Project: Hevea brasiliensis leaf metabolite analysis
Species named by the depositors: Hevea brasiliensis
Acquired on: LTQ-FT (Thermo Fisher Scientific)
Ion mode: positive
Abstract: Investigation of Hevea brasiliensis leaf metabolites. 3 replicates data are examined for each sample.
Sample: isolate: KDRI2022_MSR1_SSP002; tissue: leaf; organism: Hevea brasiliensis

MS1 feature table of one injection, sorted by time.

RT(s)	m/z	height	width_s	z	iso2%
2762	405.459	3.2e3	50	-	-
2762	703.388	2.8e3	12	-	-
2762	405.447	2.7e3	17	-	-
2765	271.188	5.3e3	26	-	-
2774	379.039	9.1e3	9	-	-
2777	311.995	1.1e4	71	-	-
2777	561.840	1.0e4	42	-	-
2777	309.004	5.2e3	14	-	-
2777	304.642	4.7e3	19	-	-
2777	469.354	4.6e3	19	-	-
2777	541.282	3.8e3	69	-	-
2777	304.634	3.6e3	40	-	-
2777	382.029	2.8e3	78	-	-
2786	379.039	7.8e3	37	-	-
2786	608.268	2.7e3	40	-	-
2795	309.004	5.1e3	33	-	-
2795	821.391	3.3e3	19	1	-
2798	380.032	1.5e4	26	-	-
2798	534.364	1.3e4	12	1	-
2798	539.319	1.1e4	12	1	-
2800	405.208	3.0e3	43	-	-
2807	1109.663	3.3e3	19	-	-
2807	1126.655	2.8e3	142	-	-
2812	311.001	4.2e3	52	-	-
2817	561.840	1.1e4	57	1	-
2817	271.188	4.7e3	91	-	-
2819	379.039	7.8e3	15	-	-
2822	304.634	3.6e3	24	-	-
2824	380.032	1.5e4	19	-	-
2831	469.354	3.4e3	48	-	-
2831	381.036	3.1e3	31	-	-
2841	832.399	2.7e3	41	-	-
2850	381.036	3.1e3	16	-	-
2850	811.904	2.7e3	19	-	-
2852	311.001	3.5e3	24	-	-
2855	608.268	2.8e3	48	-	-
2857	1139.654	1.0e4	367	-	-
2857	304.641	3.8e3	89	-	-
2857	541.282	3.5e3	53	-	-
2857	562.843	3.1e3	72	-	-
2866	622.265	2.9e3	22	-	-
2866	581.145	2.9e3	9	-	-
2869	380.032	1.6e4	23	-	-
2869	643.226	1.1e4	32	1	-
2869	659.227	8.6e3	32	1	-
2869	379.039	7.3e3	44	-	-
2869	621.245	5.1e3	24	1	-
2869	469.354	3.5e3	88	-	-
2869	321.627	3.1e3	24	2	-
2871	643.243	7.8e3	32	1	-
2871	1285.834	3.4e3	27	1	-
2873	1359.852	5.1e3	32	1	48
2873	621.262	4.6e3	32	-	-
2873	311.001	2.7e3	20	-	-
2877	793.552	4.8e3	8	-	-
2882	380.032	1.2e4	16	-	-
2882	309.004	4.5e3	86	-	-
2884	235.183	5.6e3	7	-	-
2884	311.001	3.3e3	18	-	-
2894	799.526	1.9e4	40	1	-
2894	1126.689	1.5e4	423	-	-
2894	561.840	1.3e4	100	-	-
2894	379.039	6.7e3	16	-	-
2894	855.478	6.1e3	40	-	-
2894	814.496	5.7e3	40	-	-
2894	792.585	5.6e3	40	-	-
2894	933.494	4.6e3	38	-	-
2894	798.544	3.9e3	43	-	-
2894	271.188	3.5e3	9	-	-
2895	399.260	3.0e3	15	-	-
2898	970.530	3.4e3	13	-	-
2900	311.995	9.8e3	24	-	-
2900	398.748	9.3e3	20	2	-
2900	797.541	8.2e3	38	-	-
2900	793.589	3.4e3	25	-	-
2902	792.548	1.5e4	45	1	-
2902	376.029	1.1e4	150	-	-
2902	1140.657	7.6e3	236	-	-
2902	865.506	7.4e3	40	1	-
2902	379.039	6.0e3	38	-	-
2902	398.755	5.5e3	38	2	-
2902	613.458	5.2e3	43	1	-
2902	398.759	4.6e3	22	2	-
2902	1198.182	4.1e3	36	-	-
2902	1383.810	3.9e3	24	1	57
2902	396.270	3.8e3	38	-	-
2902	813.477	3.5e3	38	-	-
2902	776.540	3.4e3	43	-	-
2902	311.988	3.3e3	51	-	-
2906	813.493	9.6e3	38	-	-
2906	398.748	7.0e3	20	2	-
2906	335.258	3.2e3	22	-	-
2909	775.537	6.9e3	35	-	-
2909	794.528	3.6e3	35	-	-
2909	856.481	2.7e3	40	-	-
2911	794.555	4.6e3	38	-	-
2911	271.188	3.5e3	18	-	-
2918	398.760	3.8e3	18	2	-
2918	1001.481	3.3e3	43	-	-
2922	380.032	1.5e4	38	1	-
2922	1123.724	1.1e4	125	1	-
2922	561.851	4.0e3	190	-	-
2922	311.001	3.3e3	15	-	-
2922	1123.541	3.1e3	47	1	-
2922	304.634	2.8e3	89	-	-
2943	379.039	6.1e3	42	-	-
2943	271.188	4.8e3	42	-	-
2943	309.004	4.0e3	57	-	-
2943	374.550	3.2e3	23	-	-
2950	311.001	3.8e3	25	-	-
2958	691.404	2.7e3	17	-	-
2960	377.042	9.8e3	22	-	-
2960	271.188	4.1e3	47	-	-
2960	562.844	3.0e3	82	-	-
2963	311.001	2.7e3	10	-	-
2968	811.906	2.9e3	30	-	-
2973	304.634	2.8e3	25	-	-
2978	561.825	3.0e3	42	-	-
2980	380.032	1.4e4	17	1	-
2980	561.840	1.2e4	37	2	-
2980	1125.653	9.0e3	327	-	-
2983	561.818	1.1e4	265	2	-
2983	511.209	8.1e3	7	1	-
2983	379.039	6.8e3	30	-	-
2983	304.643	3.9e3	10	-	-
2983	374.550	3.6e3	59	3	-
2983	1065.636	3.0e3	27	-	-
2983	1127.692	2.7e3	69	-	-
2987	527.183	3.6e3	12	-	-
2990	380.032	9.8e3	19	1	-
2997	561.840	9.3e3	31	-	-
2997	377.042	6.2e3	12	-	-
2999	309.003	3.1e3	21	-	-
3005	305.135	6.4e3	12	-	-
3005	405.446	5.5e3	12	-	-
3005	311.992	3.7e3	16	-	-
3007	540.613	2.2e4	11	3	-
3007	307.998	1.8e4	16	-	-
3007	534.937	6.7e3	8	3	-
3007	311.988	6.1e3	16	-	-
3009	553.262	9.7e3	49	-	-
3009	405.698	4.5e3	18	-	-
3009	742.699	3.9e3	13	-	-
3009	553.931	3.6e3	13	-	-
3011	1361.263	6.0e3	43	-	-
3013	1217.557	6.6e3	31	1	-
3013	555.308	4.6e3	16	-	-
3013	203.090	3.8e3	16	-	-
3015	309.999	2.3e4	20	-	-
3015	626.346	6.2e3	28	-	-
3018	304.632	4.0e3	51	-	-
3020	203.425	4.5e3	34	-	-
3020	359.741	4.0e3	27	-	-
3020	625.267	3.9e3	51	-	-
3020	222.948	3.2e3	25	-	-
3023	304.637	2.3e4	10	-	-
3023	203.095	1.5e4	7	-	-
3023	405.204	1.0e4	36	-	-
3023	405.218	9.9e3	12	-	-
3023	810.963	9.0e3	12	-	-
3023	553.597	8.1e3	51	-	-
3023	405.469	8.1e3	15	-	-
3023	311.996	7.6e3	28	-	-
3023	405.455	6.9e3	41	-	-
3023	808.409	6.9e3	47	1	-
3023	610.309	6.7e3	23	-	-
3023	561.852	6.5e3	20	2	-
3023	579.278	6.4e3	20	-	-
3023	203.096	6.1e3	12	-	-
3023	1123.750	5.8e3	18	1	-
3023	224.945	5.3e3	37	-	-
3023	270.143	5.2e3	15	-	-
3023	203.094	4.9e3	12	-	-
3023	203.093	4.4e3	23	-	-
3023	270.310	4.4e3	22	-	-
3023	398.217	4.0e3	12	-	-
3023	550.853	3.6e3	41	-	-
3023	203.099	3.4e3	10	-	-
3023	810.795	2.9e3	23	-	-
3023	681.354	2.7e3	28	-	-
3028	539.602	3.0e3	23	-	-
3028	359.736	2.7e3	18	-	-
3030	304.634	2.3e4	33	2	-
3030	405.208	1.7e4	36	2	-
3030	405.458	1.4e4	20	-	-
3030	405.447	1.0e4	29	-	-
3030	203.091	8.4e3	28	-	-
3030	830.394	7.1e3	57	-	-
3030	570.326	5.4e3	70	-	-
3030	305.148	5.2e3	20	-	-
3030	405.698	4.9e3	35	-	-
3030	609.230	4.8e3	25	-	-
3030	1102.673	4.1e3	23	-	-
3030	305.132	4.1e3	40	-	-
3030	270.311	3.7e3	13	-	-
3030	203.431	3.7e3	13	-	-
3030	267.951	3.0e3	36	-	-
3030	405.689	2.8e3	37	-	-
3030	810.308	2.8e3	35	1	-
3030	270.135	2.7e3	31	-	-
3033	819.418	3.3e3	43	-	-
3036	397.212	1.2e4	28	1	-
3038	405.706	3.2e3	64	-	-
3041	304.630	7.3e3	58	-	-
3041	743.033	4.8e3	41	-	-
3045	832.884	2.8e3	43	-	-
3048	829.373	4.7e3	40	2	-
3051	397.212	1.5e4	13	-	-
3058	819.404	3.5e3	18	-	-
3061	405.208	1.3e4	27	2	-
3061	680.349	6.0e3	66	-	-
3061	270.144	3.8e3	29	-	-
3061	1360.762	3.4e3	63	-	-
3061	456.239	3.3e3	59	-	-
3061	270.311	2.8e3	19	-	-
3061	203.094	2.8e3	10	-	-
3063	579.271	7.5e3	17	-	-
3063	822.395	5.5e3	29	2	-
3063	203.431	4.0e3	16	-	-
3063	224.945	3.7e3	32	-	-
3065	405.196	1.7e4	50	-	-
3065	821.864	6.7e3	60	-	-
3065	625.267	3.1e3	19	-	-
3068	305.136	1.5e4	44	-	-
3068	305.142	1.4e4	73	-	-
3068	405.459	1.3e4	42	-	-
3068	679.840	6.0e3	24	2	-
3068	1361.765	4.5e3	95	-	-
3068	203.425	4.5e3	19	-	-
3068	818.400	3.7e3	21	-	-
3068	631.236	3.0e3	44	-	-
3068	226.942	2.9e3	22	-	-
3068	840.384	2.8e3	39	-	-
3070	1101.669	1.1e4	14	-	-
3070	359.741	7.8e3	12	-	-
3070	539.605	6.9e3	17	-	-
3070	539.619	6.6e3	15	-	-
3070	539.585	5.2e3	22	-	-
3070	359.733	5.1e3	17	-	-
3070	633.271	4.2e3	14	-	-
3070	309.995	3.3e3	15	-	-
3075	810.457	8.3e3	24	2	-
3075	561.850	5.1e3	34	-	-
3075	398.216	4.2e3	24	-	-
3082	448.198	3.5e3	25	-	-
3082	466.723	3.2e3	41	-	-
3082	265.954	3.1e3	36	-	-
3082	222.948	3.1e3	48	-	-
3085	405.212	1.8e4	17	2	-
3085	829.391	1.8e4	81	-	-
3085	631.264	1.7e4	20	1	-
3085	832.401	1.5e4	27	2	-
3085	405.447	1.4e4	34	-	-
3085	405.460	1.3e4	37	-	-
3085	305.143	1.3e4	24	-	-
3085	810.340	1.2e4	22	2	-
3085	203.091	1.1e4	20	3	-
3085	203.096	1.0e4	15	-	-
3085	812.423	1.0e4	46	-	-
3085	801.905	9.8e3	15	2	-
3085	612.291	8.6e3	12	-	-
3085	405.188	7.8e3	37	-	-
3085	626.280	7.4e3	51	-	-
3085	405.439	7.1e3	15	-	-
3085	822.913	6.9e3	71	-	-
3085	405.216	6.9e3	12	-	-
3085	611.279	6.5e3	64	1	-
3085	811.444	6.3e3	51	-	-
3085	635.298	6.0e3	34	1	-
3085	1102.671	5.7e3	52	1	-
3085	270.300	5.0e3	123	-	-
3085	625.250	5.0e3	14	-	-
3085	224.945	5.0e3	12	-	-
3085	405.443	5.0e3	44	-	-
3085	270.144	4.9e3	27	3	-
3085	1140.657	4.8e3	20	-	-
3085	305.131	4.4e3	23	-	-
3085	270.311	4.0e3	50	-	-
3085	305.133	3.9e3	24	-	-
3085	577.256	3.9e3	46	-	-
3085	1123.526	3.9e3	18	-	-
3085	742.700	3.7e3	45	-	-
3085	843.391	3.6e3	23	-	-
3085	810.810	3.5e3	39	-	-
3085	566.306	3.3e3	29	-	-
3085	553.931	3.0e3	15	-	-
3085	270.135	3.0e3	44	-	-
3085	580.276	2.8e3	20	-	-
3085	737.386	2.7e3	25	-	-
3085	550.852	2.7e3	27	-	-
3085	202.599	2.7e3	15	-	-
3090	308.001	1.0e4	15	-	-
3092	304.646	1.7e4	10	2	-
3092	203.097	1.5e4	17	-	-
3092	405.464	1.3e4	10	-	-
3092	405.715	5.2e3	10	-	-
3097	609.304	8.9e3	25	-	-
3097	1102.620	8.6e3	27	-	-
3097	611.263	7.5e3	97	-	-
3097	553.595	5.4e3	10	3	-
3097	1361.262	3.2e3	17	-	-
3099	304.634	2.3e4	75	-	-
3099	405.197	1.7e4	25	2	-
3099	405.208	1.5e4	32	2	-
3099	818.415	1.4e4	58	2	-
3099	405.204	1.2e4	12	2	-
3099	811.902	1.1e4	39	-	-
3099	736.383	8.6e3	27	-	-
3099	270.133	5.7e3	91	-	-
3099	679.842	5.2e3	42	-	-
3099	623.261	4.2e3	105	-	-
3102	607.241	1.7e4	12	1	-
3102	826.411	1.4e4	17	2	-
3102	607.256	1.3e4	10	-	-
3102	553.262	1.1e4	20	-	-
3102	829.374	9.2e3	15	2	-
3102	570.827	6.7e3	15	-	-
3102	818.901	6.6e3	15	-	-
3102	829.345	5.5e3	25	-	-
3102	809.912	5.4e3	22	-	-
3102	818.369	4.9e3	12	2	-
3102	832.384	4.3e3	22	-	-
3102	780.413	3.8e3	61	-	-
3102	801.889	3.4e3	39	-	-
3102	303.626	3.3e3	19	-	-
3104	539.606	6.7e3	20	-	-
3104	269.803	5.7e3	20	-	-
3104	539.588	5.4e3	25	-	-
3104	269.807	4.5e3	15	-	-
3112	405.447	1.0e4	23	-	-
3112	309.998	8.5e3	23	-	-
3112	609.239	7.4e3	16	-	-
3112	203.091	5.6e3	28	-	-
3117	203.097	4.8e3	18	3	-
3133	631.264	1.7e4	19	1	-
3133	405.209	1.6e4	37	2	-
3133	608.268	1.4e4	16	-	-
3133	829.892	1.4e4	28	-	-
3133	405.459	1.4e4	21	-	-
3133	308.001	1.3e4	45	-	-
3133	304.638	1.3e4	14	-	-
3133	832.400	1.2e4	16	1	24
3133	203.097	1.2e4	7	-	-
3133	609.304	1.2e4	14	1	26
3133	810.339	1.1e4	12	2	-
3133	810.833	9.1e3	28	-	-
3133	561.848	7.4e3	10	-	-
3133	611.278	7.0e3	21	-	-
3133	736.884	6.9e3	21	-	-
3133	405.188	6.6e3	14	2	-
3133	810.456	6.5e3	14	2	-
3133	203.091	6.1e3	10	3	-
3133	553.596	5.9e3	29	-	-
3133	610.240	5.5e3	16	-	-
3133	405.465	5.2e3	21	-	-
3133	405.439	5.2e3	16	-	-
3133	570.827	4.5e3	19	-	-
3133	224.945	4.4e3	45	-	-
3133	270.144	4.2e3	9	-	-
3133	1239.540	3.7e3	19	1	-
3133	826.411	2.9e3	10	-	-
3135	304.640	2.1e4	17	-	-
3135	821.392	9.4e3	131	1	-
3135	609.236	8.0e3	16	-	-
3135	1123.725	7.7e3	19	1	14
3135	612.291	7.0e3	19	-	-
3135	304.630	6.3e3	16	-	-
3135	680.350	5.8e3	19	-	-
3135	304.631	5.7e3	21	-	-
3135	743.034	4.5e3	25	-	-
3135	1361.266	4.0e3	19	-	-
3135	623.261	3.9e3	14	-	-
3135	829.846	3.8e3	29	-	-
3135	780.412	3.7e3	31	-	-
3135	555.308	3.5e3	14	-	-
3135	1218.561	3.2e3	32	-	-
3137	810.439	1.7e4	16	2	-
3137	405.447	1.2e4	40	-	-
3137	821.362	8.3e3	57	1	-
3137	405.698	6.0e3	19	-	-
3137	1140.658	4.2e3	19	-	-
3137	405.192	3.8e3	19	2	-
3137	307.994	3.2e3	40	-	-
3137	265.954	2.8e3	21	-	-
3139	305.136	1.2e4	23	-	-
3139	405.459	9.8e3	30	-	-
3139	570.326	4.8e3	24	-	-
3139	818.901	2.8e3	29	-	-
3142	1101.616	1.2e4	53	-	-
3142	821.893	1.1e4	21	-	-
3142	1104.708	7.2e3	21	-	-
3142	405.708	4.8e3	34	-	-
3142	812.408	4.5e3	9	-	-
3142	577.255	4.1e3	16	-	-
3142	1217.556	4.0e3	73	-	-
3142	832.352	3.7e3	45	-	-
3142	270.467	3.5e3	19	-	-
3142	812.379	3.2e3	19	-	-
3142	625.267	3.0e3	29	-	-
3142	801.888	2.9e3	17	-	-
